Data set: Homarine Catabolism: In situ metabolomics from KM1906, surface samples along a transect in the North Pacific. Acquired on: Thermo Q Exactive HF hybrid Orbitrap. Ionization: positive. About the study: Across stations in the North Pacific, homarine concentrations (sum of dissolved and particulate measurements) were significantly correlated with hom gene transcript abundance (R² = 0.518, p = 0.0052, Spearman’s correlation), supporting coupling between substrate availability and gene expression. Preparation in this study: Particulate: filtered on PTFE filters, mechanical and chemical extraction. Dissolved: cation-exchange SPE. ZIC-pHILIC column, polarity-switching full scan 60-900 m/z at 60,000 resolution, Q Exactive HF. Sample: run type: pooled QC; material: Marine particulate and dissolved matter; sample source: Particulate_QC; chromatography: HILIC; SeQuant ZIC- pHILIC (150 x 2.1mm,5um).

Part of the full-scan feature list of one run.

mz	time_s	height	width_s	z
141.074	670	5.2e4	12	-
328.978	670	5.0e4	14	-
186.099	670	4.4e4	11	-
176.026	670	4.2e4	23	-
201.039	671	1.9e5	18	-
199.006	671	1.4e5	19	-
148.074	671	1.2e5	10	-
129.066	671	1.0e5	10	-
184.108	671	8.3e4	11	-
501.914	671	6.0e4	17	-
454.961	671	5.8e4	9	-
251.099	671	5.4e4	6	-
327.001	671	4.9e4	12	-
253.965	671	4.9e4	16	-
478.054	671	4.8e4	6	-
101.071	672	2.0e5	10	-
76.076	672	1.8e5	13	-
200.042	672	1.7e5	20	-
216.123	672	1.3e5	8	-
284.988	672	8.5e4	18	-
91.030	672	8.4e4	17	-
64.017	672	8.1e4	34	-
340.083	672	7.7e4	17	-
438.998	672	7.1e4	8	-
102.055	672	6.7e4	9	-
359.139	672	6.4e4	18	-
144.052	672	4.9e4	15	-
105.045	672	4.7e4	23	-
140.067	672	4.4e4	15	-
103.087	672	3.9e4	35	-
192.123	672	3.8e4	6	-
240.998	673	1.5e5	19	-
160.013	673	1.2e5	18	-
354.099	673	1.0e5	95	-
396.970	673	9.7e4	14	-
414.981	673	9.0e4	16	-
216.006	673	6.7e4	16	-
171.960	673	6.6e4	18	-
140.047	673	6.5e4	11	-
85.029	673	6.0e4	8	-
